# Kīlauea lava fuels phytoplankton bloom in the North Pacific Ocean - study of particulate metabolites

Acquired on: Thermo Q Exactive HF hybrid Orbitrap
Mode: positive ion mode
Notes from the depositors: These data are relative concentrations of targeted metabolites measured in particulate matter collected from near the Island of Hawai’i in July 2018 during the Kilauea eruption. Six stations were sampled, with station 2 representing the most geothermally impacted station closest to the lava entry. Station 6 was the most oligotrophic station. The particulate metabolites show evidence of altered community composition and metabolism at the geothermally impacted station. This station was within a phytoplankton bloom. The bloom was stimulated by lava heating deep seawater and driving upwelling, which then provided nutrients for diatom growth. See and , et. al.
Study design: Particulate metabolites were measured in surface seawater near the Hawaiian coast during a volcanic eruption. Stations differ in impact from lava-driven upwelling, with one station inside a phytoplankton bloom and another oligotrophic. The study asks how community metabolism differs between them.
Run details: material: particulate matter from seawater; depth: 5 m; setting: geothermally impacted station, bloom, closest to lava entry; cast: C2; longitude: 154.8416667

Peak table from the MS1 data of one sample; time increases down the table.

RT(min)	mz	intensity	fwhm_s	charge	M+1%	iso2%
4.63	569.2901	4.9e4	4	3	89	-
4.63	114.9674	4.2e4	22	-	-	-
4.64	111.5221	4.6e4	2	-	-	-
4.64	99.0141	5.3e4	5	-	-	-
4.64	117.0282	4.0e4	32	-	-	-
4.65	111.0206	5.4e5	4	-	-	-
4.66	111.0211	4.1e5	2	-	-	-
4.66	102.0412	4.8e4	19	-	-	-
4.67	548.2920	4.8e4	2	-	-	-
4.67	99.0141	4.6e4	2	-	-	-
4.67	123.0458	6.2e4	10	-	-	-
4.67	202.1438	4.2e4	5	-	-	-
4.68	169.9774	6.1e5	582	1	4	-
4.68	235.6888	4.0e4	1	-	-	-
4.68	470.3708	5.4e4	2	-	-	-
4.69	120.0239	4.5e5	37	-	-	-
4.69	185.1171	4.0e4	13	-	-	-
4.70	188.5635	1.5e5	3	-	-	-
4.70	193.1022	9.0e4	3	-	-	-
4.71	434.7396	4.5e4	3	-	-	-
4.71	94.5459	1.3e5	2	-	-	-
4.72	151.1118	4.1e4	31	-	-	-
4.73	111.5380	4.5e4	4	-	-	-
4.73	372.2496	8.5e4	2	-	-	-
4.73	99.0142	6.1e4	3	-	-	-
4.74	95.0497	8.4e5	10	-	-	-
4.74	197.1174	9.8e4	4	-	-	-
4.74	157.0860	5.5e4	15	-	-	-
4.74	111.5220	5.3e4	7	-	-	-
4.75	123.0458	6.1e4	3	-	-	-
4.77	188.5635	1.9e5	11	-	-	-
4.77	506.2998	7.4e4	2	-	-	-
4.78	539.3797	4.9e5	2	1	28	6
4.78	547.3331	1.0e5	3	1	27	-
4.78	289.1667	9.8e4	2	-	-	-
4.78	569.3152	6.0e4	3	-	-	-
4.78	561.3615	4.9e4	2	-	-	-
4.78	560.2776	4.7e4	2	2	36	-
4.78	94.5471	8.8e4	4	-	-	-
4.78	216.0955	8.0e4	12	-	-	-
4.78	99.0142	4.6e4	2	-	-	-
4.79	94.5464	1.5e5	6	-	-	-
4.79	166.0802	1.6e5	14	-	-	-
4.80	111.0206	4.8e5	5	-	-	-
4.80	156.9907	2.2e5	9	-	-	-
4.80	111.5222	6.5e4	5	-	-	-
4.81	229.1639	9.6e4	5	-	-	-
4.81	111.5380	4.6e4	7	-	-	-
4.82	395.2349	7.3e4	3	-	-	-
4.83	352.7100	4.2e4	3	-	-	-
4.83	372.2495	6.8e4	3	-	-	-
4.84	111.0206	5.1e5	2	-	-	-
4.84	123.0458	7.8e4	3	-	-	-
4.84	141.0910	5.3e4	80	-	-	-
4.84	156.9907	2.1e5	2	-	-	-
4.84	102.0275	5.2e4	18	-	-	-
4.85	95.0497	7.5e5	7	-	-	-
4.85	362.7069	4.5e4	3	-	-	-
4.85	99.0142	5.3e4	14	-	-	-
4.85	144.9706	4.5e4	5	-	-	-
4.86	156.9907	2.1e5	2	-	-	-
4.86	578.3389	1.5e5	2	1	30	-
4.86	94.5465	1.1e5	5	-	-	-
4.87	111.5412	2.6e5	46	-	-	-
4.88	111.0206	5.1e5	2	-	-	-
4.88	123.0458	8.7e4	3	-	-	-
4.89	318.1877	2.3e5	2	2	34	-
4.89	619.4031	1.1e5	2	1	26	-
4.91	548.2721	6.3e5	3	1	24	4
4.91	111.0206	5.2e5	3	-	-	-
4.91	134.0900	1.4e5	1	-	-	-
4.91	111.5220	4.7e4	2	-	-	-
4.91	570.2541	4.5e4	2	-	-	-
4.92	293.6129	7.8e4	2	-	-	-
4.92	602.3152	5.6e4	2	2	78	-
4.92	212.1646	1.8e5	3	-	-	-
4.92	144.9935	4.8e4	9	-	-	-
4.93	94.5461	1.2e5	8	-	-	-
4.93	372.2496	5.1e4	2	-	-	-
4.94	688.3485	9.6e4	3	2	60	-
4.94	123.0458	7.1e4	6	-	-	-
4.95	151.5579	1.5e5	3	-	-	-
4.95	157.0860	5.2e4	12	-	-	-
4.95	307.0876	4.4e4	3	-	-	-
4.95	592.3179	4.1e4	2	-	-	-
4.95	380.0047	4.0e4	3	-	-	-
4.95	160.0599	1.6e5	3	2	17	-
4.95	172.0694	1.0e5	4	-	-	-
4.95	333.1188	7.0e4	3	-	-	-
4.95	266.0612	5.0e4	4	-	-	-
4.95	226.1599	4.7e4	5	-	-	-
4.96	265.0545	3.2e5	4	1	9	-
4.96	151.0915	2.0e5	4	-	-	-
4.96	122.0889	9.9e4	4	-	-	-
4.96	342.1288	9.8e4	4	-	-	-
4.96	317.0745	8.6e4	4	-	-	-
4.96	222.5988	6.1e4	20	-	-	-
4.96	198.1286	6.1e4	5	-	-	-
4.96	390.0335	5.1e4	4	-	-	-
4.96	171.5679	8.9e5	3	2	11	-
4.96	133.0841	8.0e5	4	1	10	-
4.96	151.0547	7.9e5	4	2	13	-
4.96	306.0810	4.4e5	4	1	10	-
4.96	301.1021	2.0e5	3	-	-	-
4.96	296.0523	1.8e5	4	1	18	32
4.96	463.2166	1.0e5	4	3	64	-
4.96	163.5791	9.8e4	3	-	-	-
4.96	216.0963	8.5e4	24	-	-	-
4.96	277.0558	6.8e4	3	-	-	-
4.96	292.0921	6.6e4	3	-	-	-
4.96	440.1704	5.6e4	3	-	-	-
4.96	150.5516	5.6e4	4	-	-	-
4.96	116.1437	5.5e4	610	-	-	-
4.96	132.0778	5.1e4	4	-	-	-
4.96	358.0430	4.3e4	4	-	-	-
4.96	283.0650	4.1e4	2	-	-	-
4.97	180.0958	7.3e5	4	-	-	-
4.97	136.1000	9.9e4	4	-	-	-
4.97	171.0648	5.9e4	4	-	-	-
4.97	111.5221	4.6e4	5	-	-	-
4.97	305.0747	4.2e4	3	-	-	-
4.97	237.0826	4.1e4	3	-	-	-
4.97	188.5634	1.6e5	9	-	-	-
4.98	95.0496	7.0e5	3	-	-	-
4.98	94.5462	1.3e5	9	-	-	-
5.00	595.4056	3.1e5	2	1	34	-
5.00	705.3858	9.2e4	3	2	77	-
5.00	317.1799	6.7e4	2	-	-	-
5.01	608.3856	5.9e5	3	1	25	6
5.01	111.0207	4.9e5	2	-	-	-
5.01	591.3590	4.5e4	2	-	-	-
5.02	157.0859	4.0e4	2	-	-	-
5.02	156.9906	2.1e5	2	-	-	-
5.02	550.3259	7.1e4	2	-	-	-
5.03	111.0206	5.3e5	3	-	-	-
5.03	123.0458	7.9e4	3	-	-	-
5.03	530.7803	7.1e4	2	-	-	-
5.03	111.5380	5.6e4	2	-	-	-
5.03	102.0410	5.4e4	19	-	-	-
5.05	95.0496	6.3e5	2	-	-	-
5.05	111.5219	4.6e4	3	-	-	-
5.06	156.9906	2.2e5	2	-	-	-
5.06	309.2273	5.9e4	5	-	-	-
5.07	123.0458	8.0e4	2	-	-	-
5.07	222.6006	4.7e4	4	-	-	-
5.09	622.3650	1.2e5	2	1	29	-
5.09	123.0457	6.8e4	1	-	-	-
5.09	99.0139	4.9e4	2	-	-	-
5.10	666.3100	5.4e4	2	2	62	-
5.10	111.5222	5.2e4	6	-	-	-
5.10	111.0206	5.0e5	3	-	-	-
5.12	95.0497	7.6e5	8	-	-	-
5.12	102.0411	4.8e4	4	-	-	-
5.12	102.0274	4.7e4	2	-	-	-
5.12	111.0206	5.4e5	2	-	-	-
5.13	245.1385	1.9e5	3	1	12	-
5.13	227.1278	9.4e4	3	-	-	-
5.13	280.1756	5.5e4	3	-	-	-
5.13	94.5459	1.1e5	2	-	-	-
5.14	420.2079	6.6e4	3	-	-	-
5.15	189.1122	8.3e4	3	-	-	-
5.15	221.0598	7.1e4	3	-	-	-
5.16	149.0234	3.4e5	8	-	-	-
5.16	268.0858	1.4e5	3	-	-	-
5.16	195.0814	1.3e5	5	-	-	-
5.16	155.0598	1.0e5	4	-	-	-
5.16	175.5731	8.7e4	3	-	-	-
5.16	284.0582	4.9e4	3	-	-	-
5.16	206.1388	4.0e4	2	-	-	-
5.16	309.1123	1.3e5	3	-	-	-
5.16	194.0751	5.2e4	7	-	-	-
5.16	211.0942	4.6e4	3	-	-	-
5.17	171.1016	7.2e4	4	-	-	-
5.17	636.3443	4.0e4	2	-	-	-
5.17	506.3318	4.5e4	2	-	-	-
5.18	484.3499	2.8e5	2	1	27	-
5.18	156.9907	2.2e5	2	-	-	-
5.18	242.6785	7.4e4	3	-	-	-
5.18	236.1808	4.1e4	4	-	-	-
5.18	94.5464	9.8e4	6	-	-	-
5.18	123.0458	9.0e4	3	-	-	-
5.18	111.5379	4.0e4	10	-	-	-
5.19	222.6011	4.1e4	4	-	-	-
5.19	156.9907	2.1e5	2	-	-	-
5.20	95.0497	6.7e5	8	-	-	-
5.20	652.4120	1.8e5	3	1	34	-
5.20	335.2227	1.2e5	3	2	30	-
5.20	326.7096	6.6e4	2	-	-	-
5.20	457.3387	4.0e4	3	-	-	-
5.21	471.3546	1.3e5	4	1	31	-
5.22	111.5378	4.6e4	4	-	-	-
5.23	551.3797	1.3e5	2	1	36	-
5.23	111.5221	5.8e4	3	-	-	-
5.23	594.3520	5.7e4	2	-	-	-
5.24	94.5463	1.2e5	4	-	-	-
5.24	149.0234	3.3e5	10	-	-	-
5.24	552.7761	5.1e4	2	2	82	-
5.25	111.0206	5.4e5	5	-	-	-
5.25	326.2439	4.4e4	2	-	-	-
5.26	644.3093	5.3e4	2	2	75	-
